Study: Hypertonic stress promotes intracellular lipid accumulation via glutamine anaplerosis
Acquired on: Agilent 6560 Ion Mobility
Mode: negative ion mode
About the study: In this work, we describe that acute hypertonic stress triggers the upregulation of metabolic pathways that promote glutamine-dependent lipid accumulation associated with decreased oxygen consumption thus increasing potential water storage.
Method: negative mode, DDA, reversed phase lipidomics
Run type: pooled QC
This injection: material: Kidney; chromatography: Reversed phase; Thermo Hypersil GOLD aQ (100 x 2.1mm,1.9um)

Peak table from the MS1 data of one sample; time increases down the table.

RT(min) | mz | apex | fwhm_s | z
10.97 | 383.0118 | 3.7e3 | 9 | -
10.97 | 465.0176 | 3.6e3 | 30 | -
10.97 | 395.0079 | 3.4e3 | 12 | -
10.97 | 591.0292 | 3.3e3 | 61 | -
10.98 | 1173.7593 | 5.7e3 | 6 | 1
10.98 | 639.0347 | 3.8e3 | 51 | -
10.98 | 280.9982 | 3.6e3 | 13 | -
10.98 | 551.0304 | 3.5e3 | 16 | -
10.98 | 367.0075 | 3.4e3 | 12 | -
10.98 | 417.0116 | 3.3e3 | 31 | -
10.99 | 341.0052 | 5.1e3 | 146 | -
10.99 | 679.5320 | 4.0e3 | 6 | -
10.99 | 301.0039 | 3.8e3 | 11 | -
10.99 | 403.0093 | 3.5e3 | 13 | -
11.01 | 650.4046 | 7.2e3 | 9 | 1
11.01 | 680.4155 | 6.4e3 | 7 | 1
11.01 | 497.0202 | 4.1e3 | 33 | -
11.01 | 358.9989 | 4.0e3 | 9 | -
11.01 | 339.0069 | 4.0e3 | 62 | -
11.01 | 810.5158 | 3.8e3 | 8 | 1
11.01 | 330.9992 | 3.5e3 | 9 | -
11.01 | 561.0236 | 3.3e3 | 13 | -
11.03 | 773.0442 | 3.3e3 | 71 | -
11.04 | 246.9991 | 3.6e3 | 11 | -
11.06 | 657.0345 | 3.8e3 | 23 | -
11.06 | 537.0182 | 3.3e3 | 5 | -
11.07 | 609.0293 | 3.3e3 | 8 | -
11.11 | 595.5255 | 8.1e3 | 11 | 1
11.11 | 609.5452 | 6.4e3 | 15 | -
11.11 | 139.0069 | 5.9e3 | 14 | -
11.11 | 129.0194 | 3.9e3 | 8 | -
11.11 | 495.4409 | 3.9e3 | 18 | -
11.11 | 511.3979 | 3.3e3 | 7 | -
11.12 | 607.5642 | 9.2e3 | 14 | 1
11.12 | 512.3963 | 6.4e3 | 6 | 1
11.12 | 593.5117 | 5.8e3 | 14 | -
11.12 | 581.5084 | 4.8e3 | 12 | -
11.12 | 543.4359 | 4.7e3 | 9 | -
11.12 | 521.4923 | 4.4e3 | 16 | -
11.12 | 459.2271 | 4.3e3 | 15 | -
11.12 | 679.6186 | 4.0e3 | 15 | -
11.12 | 851.5545 | 3.8e3 | 12 | -
11.12 | 505.2636 | 3.8e3 | 11 | -
11.12 | 779.6504 | 3.7e3 | 10 | -
11.12 | 431.2273 | 3.6e3 | 16 | -
11.12 | 665.6035 | 3.4e3 | 14 | -
11.14 | 538.3945 | 8.1e3 | 6 | 1
11.14 | 864.5955 | 7.1e3 | 9 | 1
11.14 | 693.5984 | 6.8e3 | 14 | 1
11.14 | 651.5536 | 5.7e3 | 14 | -
11.14 | 1221.7803 | 4.7e3 | 6 | 1
11.14 | 551.4667 | 4.3e3 | 10 | -
11.14 | 677.5666 | 4.2e3 | 14 | -
11.14 | 653.5593 | 3.9e3 | 13 | -
11.14 | 273.1340 | 3.5e3 | 19 | -
11.14 | 487.2548 | 3.4e3 | 10 | -
11.14 | 579.4972 | 3.4e3 | 12 | -
11.14 | 870.5879 | 3.3e3 | 7 | -
11.15 | 780.5184 | 9.5e3 | 9 | -
11.15 | 807.5236 | 9.5e3 | 10 | -
11.15 | 692.4640 | 9.0e3 | 8 | 1
11.15 | 1211.7527 | 7.4e3 | 6 | 1
11.15 | 609.4929 | 5.9e3 | 8 | -
11.15 | 793.5510 | 4.5e3 | 9 | -
11.15 | 297.1523 | 4.3e3 | 11 | -
11.15 | 735.6122 | 4.2e3 | 13 | -
11.15 | 709.5966 | 4.1e3 | 6 | -
11.15 | 145.0501 | 4.1e3 | 9 | -
11.15 | 684.4601 | 4.0e3 | 7 | -
11.15 | 691.5856 | 3.8e3 | 14 | -
11.15 | 355.2847 | 3.6e3 | 11 | -
11.16 | 869.5219 | 1.0e4 | 10 | 1
11.16 | 793.5009 | 9.3e3 | 11 | 1
11.16 | 709.5892 | 4.2e3 | 11 | -
11.16 | 830.4809 | 4.2e3 | 8 | -
11.16 | 844.5701 | 3.4e3 | 12 | -
11.16 | 935.5477 | 3.3e3 | 7 | -
11.17 | 311.1689 | 9.6e3 | 13 | 1
11.17 | 759.5255 | 6.4e3 | 10 | -
11.17 | 903.5610 | 5.9e3 | 9 | 1
11.17 | 511.3246 | 5.7e3 | 7 | -
11.17 | 695.5783 | 4.8e3 | 7 | -
11.17 | 828.5727 | 3.9e3 | 12 | -
11.17 | 714.5083 | 3.6e3 | 10 | -
11.17 | 655.4199 | 3.3e3 | 6 | -
11.18 | 768.5539 | 1.0e4 | 8 | -
11.18 | 808.5422 | 9.5e3 | 10 | -
11.18 | 421.1875 | 8.5e3 | 10 | -
11.18 | 806.5313 | 7.5e3 | 9 | -
11.18 | 792.5490 | 6.5e3 | 10 | -
11.18 | 805.4865 | 4.6e3 | 6 | -
11.18 | 111.0450 | 4.3e3 | 12 | -
11.18 | 265.1474 | 3.8e3 | 11 | -
11.18 | 860.5418 | 3.5e3 | 6 | -
11.18 | 507.3465 | 3.4e3 | 5 | -
11.20 | 788.5344 | 9.9e3 | 9 | 1
11.20 | 740.4739 | 9.6e3 | 6 | 1
11.20 | 185.0281 | 9.2e3 | 12 | -
11.20 | 813.4894 | 7.8e3 | 8 | 1
11.20 | 823.6629 | 4.3e3 | 13 | -
